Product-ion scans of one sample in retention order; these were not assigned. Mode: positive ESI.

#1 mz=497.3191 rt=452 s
# Peak m/z|rel_int %
90.9793|3
128.9533|3
158.9641|5
226.9563|2
497.3189|100

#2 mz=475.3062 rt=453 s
# Peak m/z|rel_int %
80.9525|2
200.9550|3
473.3387|2
475.3061|100

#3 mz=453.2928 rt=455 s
# Peak m/z|rel_int %
453.1329|2
453.2404|3
453.2920|100

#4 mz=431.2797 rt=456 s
# Peak m/z|rel_int %
90.9769|10
158.9647|4
311.2892|7
429.3217|3
431.2804|100

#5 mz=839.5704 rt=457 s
# Peak m/z|rel_int %
158.9639|1
200.9506|1
226.9548|2
368.8823|1
839.5706|100

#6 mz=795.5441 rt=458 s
# Peak m/z|rel_int %
795.5443|100

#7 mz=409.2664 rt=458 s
# Peak m/z|rel_int %
80.9493|40
409.2649|100

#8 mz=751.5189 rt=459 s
# Peak m/z|rel_int %
751.5186|100

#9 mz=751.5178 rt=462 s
# Peak m/z|rel_int %
158.9638|5
216.9243|14
226.9517|7
751.5219|100

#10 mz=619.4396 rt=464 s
# Peak m/z|rel_int %
125.9921|1
269.9381|1
287.9493|1
289.9413|1
290.9254|1
291.9404|1
331.9534|2
333.9487|1
349.9638|1
351.9622|1
353.9562|1
373.9615|1
393.9707|4
413.9764|2
415.9731|2
455.9871|3
457.9820|1
475.9937|3
477.9906|5
478.9855|1
540.0060|14
541.0076|1
558.0178|4
619.4396|100

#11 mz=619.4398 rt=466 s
# Peak m/z|rel_int %
125.9906|2
269.9342|2
289.9450|3
291.9403|2
329.9556|2
331.9544|5
351.9611|4
353.9549|2
373.9655|2
393.9702|10
413.9766|6
415.9742|5
455.9889|10
457.9813|2
475.9933|11
477.9893|17
540.0064|46
541.0087|4
558.0167|17
619.4392|100

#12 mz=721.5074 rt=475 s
# Peak m/z|rel_int %
140.0675|2
158.9625|2
174.9504|3
200.9502|5
226.9523|2
310.9269|4
378.9151|4
721.5055|100

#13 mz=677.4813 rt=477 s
# Peak m/z|rel_int %
128.9573|6
200.9514|46
201.9554|4
216.9203|6
226.9493|6
307.2687|6
308.2694|4
336.9260|9
393.2930|7
404.9103|5
677.4831|100

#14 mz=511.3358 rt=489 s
# Peak m/z|rel_int %
256.2630|4
283.2646|4
511.3341|100

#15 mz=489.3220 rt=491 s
# Peak m/z|rel_int %
90.9781|4
158.9635|6
216.9240|8
265.0828|8
268.9429|3
489.3214|100

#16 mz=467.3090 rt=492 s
# Peak m/z|rel_int %
128.9552|7
467.3085|100

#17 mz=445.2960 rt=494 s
# Peak m/z|rel_int %
128.9532|16
443.3382|7
445.2957|100

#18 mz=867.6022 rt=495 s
# Peak m/z|rel_int %
90.9755|1
158.9650|1
200.9516|2
216.9231|1
226.9492|4
336.9277|1
867.6019|100

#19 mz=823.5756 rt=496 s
# Peak m/z|rel_int %
226.9520|2
823.5750|100

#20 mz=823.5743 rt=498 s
# Peak m/z|rel_int %
216.9193|3
226.9513|3
309.2795|3
420.8818|2
823.5772|100

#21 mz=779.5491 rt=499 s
# Peak m/z|rel_int %
216.9219|1
226.9514|1
437.1858|1
779.5502|100

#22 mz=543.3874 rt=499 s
# Peak m/z|rel_int %
90.9776|5
200.9538|20
226.9513|5
540.3602|2
543.3875|100

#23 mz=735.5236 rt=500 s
# Peak m/z|rel_int %
200.9516|1
735.5237|100

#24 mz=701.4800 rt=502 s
# Peak m/z|rel_int %
90.9768|2
158.9627|4
216.9203|2
226.9517|13
227.9550|3
644.0033|2
699.4661|4
701.4811|100

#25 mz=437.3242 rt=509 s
# Peak m/z|rel_int %
128.9518|9
435.3163|5
437.3226|100

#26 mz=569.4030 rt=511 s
# Peak m/z|rel_int %
90.9781|12
158.9639|16
184.8888|7
226.9537|15
569.4023|100

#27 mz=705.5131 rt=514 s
# Peak m/z|rel_int %
90.9742|1
158.9650|3
200.9553|1
226.9500|6
227.9557|1
368.8900|1
705.5126|100

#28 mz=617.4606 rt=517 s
# Peak m/z|rel_int %
125.9915|2
186.9639|1
216.9225|2
269.9339|2
274.9388|2
287.9456|2
291.9392|2
331.9531|3
333.9522|1
351.9602|2
353.9544|1
373.9637|1
393.9724|6
395.9651|2
413.9702|4
415.9698|4
455.9866|6
457.9853|3
475.9938|6
477.9903|13
540.0067|34
541.0070|2
558.0185|10
617.4598|100

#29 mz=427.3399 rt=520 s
# Peak m/z|rel_int %
64.9797|3
90.9763|12
158.9629|9
184.8891|11
226.9502|4
242.8507|3
311.2965|3
427.3390|100

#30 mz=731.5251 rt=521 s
# Peak m/z|rel_int %
140.0667|5
190.9359|4
226.9541|8
264.9283|4
320.8625|5
728.5060|6
729.5100|25
731.5280|100

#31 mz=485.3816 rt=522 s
# Peak m/z|rel_int %
90.9807|5
158.9633|9
228.2331|7
283.2649|11
485.3806|100

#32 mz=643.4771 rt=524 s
# Peak m/z|rel_int %
158.9643|6
184.8906|4
200.9513|10
252.8770|7
641.4344|12
643.4753|100

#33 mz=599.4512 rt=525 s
# Peak m/z|rel_int %
90.9781|4
158.9619|4
190.9264|4
192.9203|4
200.9509|21
226.9518|9
312.3264|7
326.9018|5
596.5920|8
597.4293|5
597.5886|4
599.4483|100

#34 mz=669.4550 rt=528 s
# Peak m/z|rel_int %
90.9775|12
158.9649|7
190.9230|6
200.9515|38
216.9267|8
226.9537|8
311.2956|9
394.8811|5
669.4572|100

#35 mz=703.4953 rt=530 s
# Peak m/z|rel_int %
90.9777|9
158.9645|19
200.9531|14
226.9528|47
320.8668|5
362.9249|9
699.9816|8
703.4962|100

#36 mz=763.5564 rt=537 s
# Peak m/z|rel_int %
158.9629|3
200.9498|2
216.9226|6
218.9192|2
226.9514|12
352.9006|2
362.8534|1
362.9305|1
763.5551|100

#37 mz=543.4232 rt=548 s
# Peak m/z|rel_int %
64.9794|1
158.9651|1
184.8891|3
200.9516|14
216.9239|1
226.8752|1
242.8508|1
252.8764|1
294.8612|1
320.8612|1
336.9289|1
540.5389|2
543.4235|100

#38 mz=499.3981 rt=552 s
# Peak m/z|rel_int %
90.9775|16
158.9638|40
184.8872|15
226.8756|3
226.9521|26
252.8768|6
320.8635|4
497.2661|4
499.3963|100

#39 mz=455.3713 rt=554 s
# Peak m/z|rel_int %
184.8885|12
252.8774|3
455.3710|100

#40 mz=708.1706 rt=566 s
# Peak m/z|rel_int %
158.9631|25
174.9548|18
184.8934|7
200.9524|65
216.9217|14
226.9502|24
242.8467|8
242.9404|10
310.8336|9
336.9280|19
368.8851|11
708.1682|100

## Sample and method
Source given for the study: Marine Sediment
Mass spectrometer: impact
Method: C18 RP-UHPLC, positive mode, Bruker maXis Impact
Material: marine reef sediment
Extract: 50% methanol
Data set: SEED Sediment Samples Dec 2018
Tags: Marine Sediment, Reef, Soil
MassIVE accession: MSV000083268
